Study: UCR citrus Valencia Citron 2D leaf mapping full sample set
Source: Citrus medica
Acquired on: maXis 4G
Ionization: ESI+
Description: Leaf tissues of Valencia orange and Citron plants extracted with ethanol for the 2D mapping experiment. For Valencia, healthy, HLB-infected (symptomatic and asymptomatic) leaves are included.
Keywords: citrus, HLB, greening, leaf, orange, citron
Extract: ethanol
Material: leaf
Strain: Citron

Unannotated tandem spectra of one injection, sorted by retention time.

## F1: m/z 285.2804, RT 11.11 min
83.0864   10
85.1035   10
103.0737   5
111.1227   7
135.1166   4
168.0386   5
191.1620   4
201.1841   8
218.0065   5
249.2230   3
259.0623   4
262.9055   6
267.2649   5
274.2742   4
285.2816   100

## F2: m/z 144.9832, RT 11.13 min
92.9500   8
114.9555   8
121.9669   100
123.9634   11
126.9693   6
131.9626   38
133.9708   14
144.9846   94

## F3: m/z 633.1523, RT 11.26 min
225.8829   2
226.0397   2
227.0457   3
285.8903   3
301.0593   4
341.8400   2
349.2464   3
357.0727   2
360.7641   2
365.1659   3
371.0865   5
372.1081   5
419.9151   3
447.1197   2
474.1828   2
489.0910   2
492.9772   2
547.1001   2
547.7653   2
573.1740   3
587.3797   2
595.1434   2
609.4294   2
610.1739   3
613.6721   3
614.6348   2
630.1971   2
633.1484   100

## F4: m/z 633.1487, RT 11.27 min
158.0978   1
207.0389   1
224.0667   2
225.0542   2
225.2694   1
266.9993   2
268.9984   1
295.1892   1
297.0840   1
299.0689   2
307.1520   1
324.0901   2
329.0506   1
355.0326   1
356.9981   1
358.0826   2
359.0248   1
367.0676   1
372.0757   1
372.0999   2
373.1062   3
431.0818   1
447.1146   2
471.0617   1
495.9332   1
506.1058   1
584.1957   1
633.1491   100

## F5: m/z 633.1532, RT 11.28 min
206.0814   3
223.0546   4
225.0456   4
225.0683   3
227.0409   4
268.9973   4
283.0553   3
286.0101   2
286.9998   4
347.7847   3
354.1175   4
373.0928   3
401.8601   4
430.0948   2
445.1263   2
447.1057   2
465.7254   3
507.2491   3
509.3876   4
544.7621   2
576.2727   3
589.0156   2
612.1012   2
633.1488   100

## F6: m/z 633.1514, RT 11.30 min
75.0445   10
172.1729   5
209.0229   11
237.1719   6
243.1560   6
244.8403   7
299.0581   11
318.9205   6
358.7607   7
389.1790   7
395.7743   4
422.8203   6
445.9733   7
607.7438   6
630.1982   5
633.1495   100

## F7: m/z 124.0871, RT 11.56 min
83.0617   4
124.0864   100

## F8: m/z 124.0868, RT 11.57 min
82.9273   3
124.0867   100

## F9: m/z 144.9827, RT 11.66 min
94.9422   4
102.0777   7
121.9663   100
122.9725   4
123.9668   12
131.9626   11
133.9592   5
144.9806   54

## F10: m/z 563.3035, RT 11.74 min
192.0794   3
212.1205   3
310.3124   4
375.1603   3
403.1915   4
404.1984   7
405.2040   5
406.2142   5
417.1787   5
419.2226   6
420.2344   8
423.0066   3
432.2683   3
433.2395   5
435.2614   10
436.2576   5
447.2159   17
447.2717   3
448.2177   7
461.2263   8
474.2415   4
507.2791   6
508.2776   3
509.2821   3
534.2899   3
535.3140   9
549.2892   3
563.3026   100

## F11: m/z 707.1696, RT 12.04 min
149.0460   2
225.0467   7
225.0713   4
268.9950   2
298.0821   6
300.0349   3
300.8221   3
316.1008   2
340.1495   2
340.9047   2
342.7837   2
355.0545   2
356.0797   5
357.0717   4
358.0701   2
361.0316   3
368.9558   3
369.9873   3
373.0987   4
431.1063   2
445.1146   3
447.0350   3
447.1170   2
512.3452   3
538.7619   3
555.0538   3
652.0269   3
707.1701   100

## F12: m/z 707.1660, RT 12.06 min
80.9407   1
168.0372   2
170.0261   2
193.9946   2
212.0294   2
223.0721   2
236.9905   2
282.0587   2
283.0331   2
284.8286   3
284.9676   1
285.0376   2
295.8892   2
297.0880   3
349.1453   2
356.0565   2
357.0612   2
360.0250   2
373.0814   2
374.1083   2
447.1068   2
490.8347   1
568.4597   2
575.4236   2
597.9714   2
701.3412   2
705.0472   1
707.1710   100

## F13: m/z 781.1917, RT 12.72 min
101.0746   1
224.0731   1
226.0491   2
255.0292   1
264.1792   2
267.0013   2
281.0522   2
285.0087   2
290.0075   1
297.0834   2
299.0835   2
355.0673   1
371.1050   5
372.1077   4
373.1017   3
374.0958   2
431.0799   3
432.0801   1
445.1187   2
447.1193   2
554.8797   1
559.1246   1
683.5677   2
772.6266   1
777.5295   2
777.9115   1
778.2328   3
781.1860   100

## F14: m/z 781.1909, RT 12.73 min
75.0468   1
117.9585   1
207.0311   2
223.0652   4
225.0475   3
285.2013   1
297.0738   2
298.0789   2
299.0686   2
355.0717   2
356.0730   2
358.0656   2
360.0312   1
364.0266   2
371.1067   6
372.1044   4
373.0970   5
374.1163   2
445.1264   1
446.1196   3
447.1145   1
448.0831   1
504.1097   2
541.9379   1
777.2126   1
778.2228   2
779.0585   1
781.1899   100

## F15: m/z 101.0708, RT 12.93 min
100.0129   6
100.0263   12
100.0767   10
101.0706   100

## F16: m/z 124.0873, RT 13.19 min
83.0630   1
124.0874   100

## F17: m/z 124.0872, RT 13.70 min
83.0562   2
124.0863   100

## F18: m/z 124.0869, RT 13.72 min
121.9633   1
124.0866   100

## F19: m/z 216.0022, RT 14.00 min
87.9782   100
105.9869   5
130.9712   7
133.9304   9
151.0439   9
159.9672   5
173.9934   39
185.0654   9
204.1185   6
216.0031   37

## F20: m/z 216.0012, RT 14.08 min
87.9770   36
88.9832   6
131.0527   7
169.9569   10
172.0441   6
173.0739   9
173.9901   100
192.0018   9
203.9915   6
214.2572   7
216.0000   25

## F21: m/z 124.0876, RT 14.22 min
81.0405   1
83.0534   2
124.0882   100

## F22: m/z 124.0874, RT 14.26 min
122.9698   1
123.0913   18
123.9652   28
124.0410   10
124.0881   100

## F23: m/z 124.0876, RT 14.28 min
83.0592   1
124.0874   100

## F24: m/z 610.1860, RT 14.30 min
80.9464   4
147.0741   4
149.0463   4
167.0559   4
239.0944   14
265.0226   4
266.9975   13
268.9799   6
281.0549   10
285.0091   13
299.0624   24
300.0444   5
300.0669   4
344.9763   4
355.0713   52
356.0163   4
356.0717   10
357.0793   9
373.0863   11
384.9572   5
400.9854   6
415.0348   6
418.9963   9
489.0558   3
559.5320   5
577.1241   6
578.1205   9
610.1876   100

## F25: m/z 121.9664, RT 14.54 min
103.9568   3
121.9662   100

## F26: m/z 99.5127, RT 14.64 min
74.9384   10
78.9965   19
83.9981   6
88.0033   35
94.9424   6
97.0105   100
97.0404   6
98.0073   31

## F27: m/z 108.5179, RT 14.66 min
89.0106   11
97.0089   19
98.0133   100
98.0363   11
98.9496   4
102.9411   10

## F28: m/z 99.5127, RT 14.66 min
78.9984   9
87.0053   4
88.0056   55
89.0015   14
91.0070   4
97.0096   100
97.0350   4
97.0527   3
98.0068   27

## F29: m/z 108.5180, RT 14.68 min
82.9997   19
85.0530   19
87.0030   32
88.0040   17
88.0223   19
96.0096   35
97.0096   56
98.0132   100
98.8961   11
98.9412   18
99.9478   10
106.0153   37

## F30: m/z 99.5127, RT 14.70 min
76.9356   5
77.9986   6
79.0167   6
79.9971   7
87.0048   100
88.0055   46
89.0054   8
89.9986   6
90.9468   5
92.0063   7
96.0101   33
97.0095   86
97.0288   19
98.0074   6

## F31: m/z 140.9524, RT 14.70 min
84.9630   6
85.9444   6
89.9357   6
96.9363   7
98.9761   28
100.9459   4
111.9510   5
111.9698   7
112.9576   6
113.9635   18
117.9553   8
126.9661   8
128.9402   17
128.9625   7
130.9678   6
131.9791   7
135.9973   8
140.9511   100

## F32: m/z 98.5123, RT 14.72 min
74.9377   4
77.9998   15
78.9997   5
86.0057   10
87.0041   100
88.0073   17
90.9494   6
95.0118   8
96.0096   70
97.0080   55

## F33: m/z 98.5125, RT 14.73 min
74.9372   3
77.9979   5
81.9596   4
86.0087   5
87.0034   100
87.0554   3
88.0050   5
90.9360   4
95.0102   5
96.0088   58
97.0088   13

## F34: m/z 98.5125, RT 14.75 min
77.9864   6
77.9974   6
82.9975   4
87.0049   100
88.0051   8
90.9461   8
93.9393   5
96.0104   78
97.0094   13

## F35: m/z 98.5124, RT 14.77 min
82.9948   6
86.0064   20
87.0048   100
88.0000   6
88.0234   6
95.0117   11
96.0073   58
97.0078   10

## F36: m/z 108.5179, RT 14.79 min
77.9977   4
86.0082   15
87.0040   100
88.0048   8
90.9530   3
95.0126   24
96.0099   52
97.0286   11
98.0130   10
99.0750   4
99.9492   19
100.9407   5
106.0320   20

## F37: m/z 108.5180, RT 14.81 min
77.9962   6
86.0059   32
87.0038   100
88.0052   6
90.9060   8
95.0129   5
96.0108   55
96.9153   6
97.0287   27
98.0165   12
98.1270   4
99.0129   6
99.0325   7
104.0128   7
105.0170   8
106.0356   29

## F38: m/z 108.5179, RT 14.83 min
77.0036   10
77.9958   11
86.0065   45
87.0042   100
94.0104   7
95.0123   19
96.0098   57
96.1161   6
98.0162   11
105.0058   5
106.0324   8

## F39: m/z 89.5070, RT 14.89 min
77.9981   5
86.0066   6
87.0045   100

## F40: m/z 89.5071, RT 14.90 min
77.9982   6
86.0069   5
87.0042   100

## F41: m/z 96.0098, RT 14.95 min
77.9992   13
86.0059   6
87.0049   100
88.0052   5
96.0103   40

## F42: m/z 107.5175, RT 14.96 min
78.0002   11
85.0075   7
86.0060   25
87.0043   100
88.9525   7
90.9483   10
95.0127   4
96.0096   44
98.0196   3
99.9511   8
100.9477   4

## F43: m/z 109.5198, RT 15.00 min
78.0008   9
86.0041   5
87.0052   100
88.0045   7
90.9475   7
96.0101   44
97.0105   11
99.9479   8
106.0161   4

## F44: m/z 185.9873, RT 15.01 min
74.9520   20
84.9592   19
90.9488   24
97.9694   18
99.9469   12
105.9361   50
113.9650   15
114.9587   23
115.9639   12
116.9714   28
118.9426   100
123.9465   21
128.9533   48
130.9569   13
135.9490   21
136.9526   30
141.9627   41
142.9637   27
145.9290   40
146.9624   30
148.9677   14
155.9740   13
159.9676   35
160.9729   23
161.9700   33
163.9407   72
180.8960   19
181.9511   51

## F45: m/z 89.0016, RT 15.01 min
77.9991   9
85.0086   6
86.0159   8
87.0053   100

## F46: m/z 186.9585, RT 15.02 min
84.9537   12
89.9409   18
90.9468   19
102.9466   24
105.9342   18
106.9411   22
113.9635   21
115.9430   14
115.9641   25
116.9541   27
116.9864   19
117.9588   17
118.9444   92
123.9460   38
128.9363   25
128.9521   48
131.9752   13
135.9475   20
136.9535   69
141.9628   36
145.9296   26
146.9634   16
148.9729   13
151.9614   19
161.9763   16
163.9382   100
179.9630   14
181.9498   45
